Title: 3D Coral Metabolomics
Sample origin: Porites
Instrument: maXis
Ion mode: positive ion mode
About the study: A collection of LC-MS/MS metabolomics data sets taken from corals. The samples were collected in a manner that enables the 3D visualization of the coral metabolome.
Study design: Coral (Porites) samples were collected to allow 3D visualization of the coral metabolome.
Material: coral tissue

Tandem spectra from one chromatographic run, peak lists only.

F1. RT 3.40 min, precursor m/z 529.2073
Ion m/z, rel_int
136.0662, 33
137.0696, 6
161.0536, 6
198.8407, 6
248.1026, 12
249.1035, 6
260.1040, 9
261.1016, 7
263.0989, 10
265.1244, 12
274.1087, 6
277.1319, 18
278.1305, 6
292.1383, 16
303.1116, 7
321.1207, 100
322.1212, 23
338.1484, 24
339.1460, 8
366.9388, 7
395.1733, 9
396.1758, 10
440.1945, 6
441.1632, 6
456.2116, 9
484.1851, 23
485.1859, 11
501.2148, 9

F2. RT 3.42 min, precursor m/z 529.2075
Ion m/z, rel_int
134.0518, 6
136.0648, 24
215.9051, 8
248.1010, 16
250.7977, 6
263.1106, 11
277.1278, 37
279.1309, 12
291.1479, 6
292.1410, 10
293.1368, 14
295.1472, 7
307.1101, 6
321.1194, 100
322.1205, 22
323.1224, 10
325.7403, 7
338.1466, 23
339.1481, 8
366.1421, 8
395.1714, 8
428.2020, 11
439.1689, 12
440.1900, 8
455.2018, 10
456.1927, 10
484.1810, 28
485.1956, 7

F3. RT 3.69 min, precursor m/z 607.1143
Ion m/z, rel_int
98.9054, 9
114.8418, 11
159.0641, 11
170.2072, 13
176.7874, 14
191.0194, 10
201.0360, 13
236.0937, 10
239.9951, 13
248.1005, 10
277.1176, 11
278.1334, 10
293.1437, 11
303.1097, 12
305.1239, 10
321.1248, 100
321.1729, 14
322.1190, 26
336.9501, 10
338.1440, 49
339.1504, 13
339.2419, 11
420.8356, 10
469.1084, 19
547.0952, 11
562.0870, 13
567.0252, 13
581.1520, 10

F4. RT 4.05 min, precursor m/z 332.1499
Ion m/z, rel_int
101.9357, 9
105.0224, 25
121.0948, 12
128.9746, 9
129.0559, 12
130.0583, 8
131.0692, 12
149.0205, 8
149.0505, 100
150.0598, 12
153.0616, 10
177.0148, 11
185.1117, 8
188.9533, 9
196.8525, 11
211.0832, 5
237.0416, 7
247.8625, 8
277.0523, 5

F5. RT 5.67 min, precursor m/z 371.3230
Ion m/z, rel_int
95.0737, 12
97.9783, 18
99.9740, 13
109.0907, 15
116.9779, 12
117.0618, 13
136.9142, 10
137.1213, 11
147.0274, 9
147.0467, 9
158.0602, 10
159.0139, 12
199.0509, 9
209.0863, 10
212.0113, 14
212.2024, 13
227.0848, 10
233.0186, 11
251.1156, 9
267.0812, 8
268.2581, 100
269.2636, 11
279.1408, 8
312.1505, 12
315.1677, 11
329.1682, 10
331.8752, 17
352.2191, 11

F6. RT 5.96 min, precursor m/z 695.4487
Ion m/z, rel_int
107.0734, 11
109.0887, 10
121.0139, 10
135.0296, 11
139.0652, 10
151.0979, 7
161.1143, 8
179.7818, 8
193.1411, 9
270.3140, 7
291.1920, 9
330.2081, 8
357.2069, 15
358.0522, 8
359.2152, 100
359.2772, 10
360.2187, 16
361.2264, 14
368.7385, 8
371.9711, 8
373.2490, 9
377.1959, 10
383.2429, 9
409.1047, 9
421.1622, 7
433.1267, 9
491.0906, 15
563.2357, 8

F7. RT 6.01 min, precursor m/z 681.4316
Ion m/z, rel_int
91.0406, 7
110.0626, 6
111.0682, 6
131.0898, 8
157.0721, 7
167.0620, 7
167.0988, 9
189.1174, 8
303.2829, 7
337.0990, 6
338.0934, 8
343.1218, 7
343.1829, 23
343.2206, 7
344.8267, 6
345.2011, 45
346.2014, 15
359.0233, 7
359.2171, 100
360.2174, 22
361.2255, 6
362.0997, 7
381.1907, 14
382.1888, 8
383.2169, 6
386.2545, 7
420.1265, 6
485.1263, 6

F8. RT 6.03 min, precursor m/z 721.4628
Ion m/z, rel_int
107.0179, 7
138.8941, 7
273.9113, 8
315.1468, 7
345.1886, 6
347.9568, 8
349.2781, 7
351.9470, 7
352.9089, 9
359.2169, 100
360.2207, 19
365.0943, 8
368.2728, 7
368.9026, 8
371.0898, 8
377.2769, 8
381.2006, 10
383.2162, 69
384.2203, 32
385.2303, 58
386.2388, 26
386.3468, 7
387.0270, 7
396.2364, 7
397.2144, 8
405.1978, 7
636.5458, 9
666.4857, 8

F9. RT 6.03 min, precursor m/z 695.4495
Ion m/z, rel_int
105.1341, 12
140.1339, 11
161.0436, 11
171.1033, 13
175.0315, 11
179.0640, 11
218.0897, 14
221.1418, 11
253.0877, 14
253.1549, 12
326.1782, 12
329.1625, 11
335.1501, 13
335.1828, 12
337.1013, 20
345.2014, 26
359.0421, 15
359.2149, 100
360.2154, 34
360.2787, 11
373.1567, 11
373.2527, 12
381.1960, 14
383.2237, 19
385.2299, 16
432.0467, 12
502.2011, 12
517.8417, 12

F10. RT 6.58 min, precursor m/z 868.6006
Ion m/z, rel_int
104.0941, 27
107.9556, 5
109.0885, 7
224.8735, 6
247.1618, 7
290.0733, 5
387.2534, 5
426.3053, 7
433.2121, 5
445.2690, 16
446.2652, 8
461.2341, 5
469.0650, 5
482.3578, 9
492.0507, 5
504.3371, 100
504.4357, 5
505.3441, 32
506.3433, 9
515.2793, 5
520.3174, 10
533.4918, 5
563.2963, 7
566.1259, 5
607.0434, 5
631.1799, 5
665.4024, 5
772.3687, 5

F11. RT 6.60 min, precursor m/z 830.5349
Ion m/z, rel_int
104.0956, 14
105.0990, 15
166.0546, 13
184.0628, 14
269.2626, 11
337.0927, 10
343.1684, 10
387.1326, 10
391.2151, 9
397.2342, 11
482.3501, 11
504.3362, 100
505.3516, 29
506.3294, 10
517.3442, 12
520.3328, 9
533.0472, 9
562.3114, 15
565.1669, 9
580.2759, 9
662.2484, 10
674.9236, 9
693.2089, 12
708.2585, 11
743.0524, 9
771.3590, 9
773.2760, 10
793.0524, 10

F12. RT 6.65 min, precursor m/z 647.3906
Ion m/z, rel_int
99.0718, 11
105.8837, 10
131.0831, 12
151.8615, 11
163.1065, 11
171.0203, 11
213.9672, 12
221.1214, 11
235.1086, 10
255.1233, 10
300.1342, 10
301.1401, 48
302.1472, 15
303.2382, 12
305.2529, 12
343.1937, 10
359.1857, 11
364.7286, 13
369.2372, 100
370.2318, 20
373.2363, 29
374.1447, 10
375.2607, 10
414.1547, 12
473.2387, 11
497.1272, 11
505.3387, 10
597.1917, 10

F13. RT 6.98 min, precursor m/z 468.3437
Ion m/z, rel_int
109.1052, 6
110.9885, 6
125.0914, 7
126.9975, 7
150.0585, 9
158.0127, 7
167.0345, 8
173.1165, 7
179.1477, 8
222.2101, 6
237.0997, 6
259.1552, 7
294.2733, 8
294.3114, 100
295.3121, 21
312.3178, 20
313.3266, 16
315.3300, 7
328.7607, 7
371.2426, 8
389.2472, 6
392.1943, 6
392.2924, 7
394.2599, 6
413.1996, 7
443.1240, 6
449.3286, 11
466.3135, 13

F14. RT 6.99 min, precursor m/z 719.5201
Ion m/z, rel_int
113.0822, 4
115.0228, 5
179.0917, 4
190.0862, 4
205.0839, 4
215.1372, 5
233.0184, 4
277.2142, 7
313.2328, 4
319.9640, 4
320.2094, 4
341.0124, 4
344.9951, 6
345.9677, 6
347.0038, 4
353.2415, 12
354.2457, 7
371.1614, 18
371.2517, 100
372.2596, 21
372.3205, 4
373.2399, 4
373.2627, 4
387.2649, 4
393.2273, 4
441.0756, 4
585.1165, 4
715.0717, 4

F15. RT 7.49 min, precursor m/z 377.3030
Ion m/z, rel_int
93.0564, 7
93.9102, 5
95.0349, 5
95.0698, 6
107.0712, 6
111.9603, 7
123.0729, 13
124.0706, 6
133.0591, 6
133.0922, 7
147.1044, 7
149.1223, 6
151.0195, 6
164.9315, 5
171.0978, 6
173.0615, 7
179.1347, 100
180.1372, 15
222.8772, 5
233.2218, 7
281.0736, 8
299.2214, 6
308.7596, 6
309.1265, 7
321.2418, 7
347.9821, 6
361.1691, 6
377.3012, 12

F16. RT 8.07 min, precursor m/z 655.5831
Ion m/z, rel_int
337.1020, 14
338.1024, 9
339.0661, 3
339.1027, 3
339.2827, 100
340.2865, 22
341.2843, 7
509.7617, 3

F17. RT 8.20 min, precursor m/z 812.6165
Ion m/z, rel_int
184.0659, 100
185.0668, 22
194.0345, 11
239.0815, 13
254.1048, 11
256.8342, 12
299.1429, 10
321.3069, 13
335.7545, 11
337.1089, 10
338.1044, 10
350.0663, 10
350.9409, 13
355.1654, 12
361.0791, 13
365.3451, 10
388.1464, 11
388.7105, 11
406.3164, 10
407.2974, 11
464.2304, 12
480.3482, 10
484.3299, 13
550.9943, 11
582.3368, 10
636.4657, 10
692.6752, 10
796.5887, 10

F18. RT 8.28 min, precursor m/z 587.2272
Ion m/z, rel_int
80.9361, 9
140.8882, 9
207.9786, 9
223.1510, 10
231.0084, 10
241.1209, 9
304.9473, 9
314.0505, 9
371.2357, 10
455.1992, 10
456.2243, 13
468.1833, 11
471.2299, 9
482.2195, 10
483.2127, 24
484.2208, 9
485.2144, 10
486.1826, 9
511.2181, 40
512.2125, 11
513.2071, 10
513.2446, 19
515.2263, 10
527.2039, 24
528.2110, 16
531.7038, 10
543.2308, 13
587.2269, 100

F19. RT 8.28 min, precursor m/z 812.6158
Ion m/z, rel_int
123.1006, 13
146.0458, 13
147.0470, 10
184.0668, 100
184.8335, 13
185.0653, 12
186.0653, 14
211.0431, 10
244.8394, 14
246.0260, 15
246.9280, 14
306.7865, 10
321.3114, 13
339.2827, 16
357.3006, 10
360.8264, 10
384.7273, 15
421.0116, 10
487.7487, 10
519.2751, 19
521.2677, 13
532.6393, 13
546.2130, 10
634.8574, 15
635.1529, 10
640.9576, 10
669.5691, 11
812.6131, 10

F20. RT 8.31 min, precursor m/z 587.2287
Ion m/z, rel_int
123.0280, 12
203.0683, 8
209.0736, 8
222.8840, 7
225.0648, 7
321.1718, 7
341.2155, 7
361.9416, 7
455.2400, 14
456.2263, 7
457.2400, 7
465.9589, 7
469.2861, 9
479.4912, 8
483.2153, 20
484.2231, 11
486.2098, 7
487.2067, 7
490.6599, 7
496.1972, 10
511.2115, 23
512.2066, 17
527.2038, 38
528.2153, 7
543.2416, 27
544.2558, 13
544.5051, 8
587.2300, 100

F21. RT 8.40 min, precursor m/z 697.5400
Ion m/z, rel_int
141.1570, 11
142.9295, 8
164.1133, 7
179.1293, 9
180.1365, 9
193.1494, 9
198.8688, 9
201.2420, 10
224.0069, 8
290.1109, 7
328.9269, 8
337.0598, 8
337.0984, 34
338.1075, 12
339.1434, 9
339.2971, 8
349.2701, 100
350.2761, 24
388.1425, 8
449.2467, 9
467.1604, 8
483.2543, 8
484.2905, 9
525.2371, 8
526.0525, 9
538.6105, 9
595.6181, 8
636.3353, 9

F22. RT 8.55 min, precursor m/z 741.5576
Ion m/z, rel_int
124.9960, 14
184.0649, 100
185.0759, 29
256.8145, 21
258.8189, 17
271.1188, 12
312.7811, 20
320.0003, 14
347.0157, 14
361.8768, 22
364.8257, 20
365.7861, 25
367.7791, 49
369.7785, 27
370.7430, 15
372.7347, 14
384.6960, 13
385.2265, 15
413.7096, 15
418.7850, 16
422.7831, 30
423.7438, 19
449.2638, 14
473.7922, 13
474.0172, 13
482.3853, 13
592.3046, 13
738.3082, 12

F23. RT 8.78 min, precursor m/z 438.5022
Ion m/z, rel_int
89.0465, 7
147.0228, 7
149.0546, 8
163.1343, 6
164.9268, 5
184.0693, 6
194.0041, 8
203.1048, 6
206.8847, 6
214.2502, 11
219.1627, 6
225.0913, 7
231.1775, 5
242.2776, 7
245.1878, 7
249.1853, 7
255.1294, 6
286.8325, 4
307.0753, 9
323.1587, 5
337.1074, 9
353.3134, 4
355.2104, 6
360.2109, 7
361.0528, 5
366.9694, 8
436.2801, 9
438.5020, 100

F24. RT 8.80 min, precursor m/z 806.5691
Ion m/z, rel_int
124.9936, 8
131.0601, 8
137.0421, 6
153.0492, 7
176.9539, 8
181.0740, 7
184.0653, 100
185.0684, 14
186.0677, 7
196.8608, 6
248.2319, 6
321.9622, 6
324.9188, 6
349.9468, 6
350.0398, 7
418.3108, 6
428.7099, 6
445.0803, 6
463.3565, 6
493.3481, 6
515.6630, 6
519.2444, 7
548.5839, 8
587.5767, 8
590.6115, 6
591.0147, 7
644.4840, 6
806.5651, 16

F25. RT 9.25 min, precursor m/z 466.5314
Ion m/z, rel_int
87.0299, 6
87.9635, 6
89.0446, 6
123.0675, 5
124.9227, 5
152.9979, 6
176.0589, 7
191.0581, 7
193.0694, 7
198.8605, 6
204.0949, 6
231.1292, 6
239.1401, 5
240.2665, 6
242.2784, 8
243.2773, 5
244.8363, 6
244.9607, 7
253.1913, 7
277.1619, 6
281.9148, 6
288.9306, 5
331.8467, 5
381.8667, 7
436.8077, 7
447.7188, 6
448.0722, 6
466.5340, 100

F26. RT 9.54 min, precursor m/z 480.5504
Ion m/z, rel_int
86.0810, 17
99.0322, 15
111.1060, 13
168.0280, 13
184.8790, 15
233.1040, 12
235.0566, 10
242.8434, 12
247.0623, 13
247.0936, 11
256.2548, 21
267.1141, 11
284.2896, 12
286.1429, 16
293.1631, 14
295.1474, 13
298.9711, 10
337.1096, 17
337.1732, 11
349.1558, 14
365.0869, 12
365.2199, 10
366.1817, 11
423.2158, 16
441.2854, 13
477.5164, 12
478.2508, 12
480.5514, 100

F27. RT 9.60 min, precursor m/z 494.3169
Ion m/z, rel_int
96.9989, 12
124.0199, 12
139.0254, 13
151.0882, 12
167.0399, 12
175.1237, 13
183.1616, 11
187.0482, 11
253.0362, 23
264.9611, 13
270.9486, 12
284.8094, 13
294.2055, 13
307.0058, 13
309.1014, 22
323.1802, 12
337.9475, 13
353.1902, 13
363.3531, 10
365.1653, 100
366.1646, 16
367.1663, 10
382.0765, 11
383.1799, 14
384.2283, 11
421.2329, 22
422.2341, 13
477.2904, 14

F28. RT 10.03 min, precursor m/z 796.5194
Ion m/z, rel_int
104.0361, 17
130.0357, 19
146.0419, 16
165.0697, 13
167.9660, 14
184.0637, 32
184.1043, 18
187.8019, 18
200.8473, 18
203.1727, 16
234.0395, 15
237.1702, 14
270.7848, 21
314.7727, 22
337.0962, 16
365.8238, 14
373.2065, 16
376.7365, 13
390.9358, 17
394.7853, 14
430.6923, 15
432.6910, 27
505.2214, 14
588.2953, 17
601.9902, 16
610.5657, 21
794.5811, 15
796.5201, 100

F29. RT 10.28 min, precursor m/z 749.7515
Ion m/z, rel_int
117.0597, 17
161.0889, 18
175.1182, 14
198.8642, 15
203.1697, 24
254.8162, 18
256.8130, 15
269.2216, 18
316.7727, 17
331.2780, 15
361.2718, 89
371.7778, 18
372.7357, 57
374.7300, 58
378.8059, 15
392.2857, 29
393.2897, 17
425.7356, 22
427.7395, 40
428.7018, 69
429.7298, 14
430.6928, 68
432.6874, 100
480.7438, 17
486.6577, 27
488.6575, 23
611.5541, 16
612.5566, 24

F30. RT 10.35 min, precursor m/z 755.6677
Ion m/z, rel_int
80.9323, 16
98.9726, 15
247.2337, 18
254.8148, 15
256.8167, 20
276.2629, 37
277.2663, 18
295.3153, 23
307.2899, 27
312.3189, 26
361.2678, 69
362.2737, 29
372.7383, 17
372.7915, 16
374.7274, 35
376.7259, 21
392.2840, 47
393.2846, 16
428.6921, 24
430.6904, 47
432.6884, 96
434.6892, 30
485.6960, 20
486.6582, 27
488.6570, 100
544.6115, 20
546.6108, 15
738.5792, 27
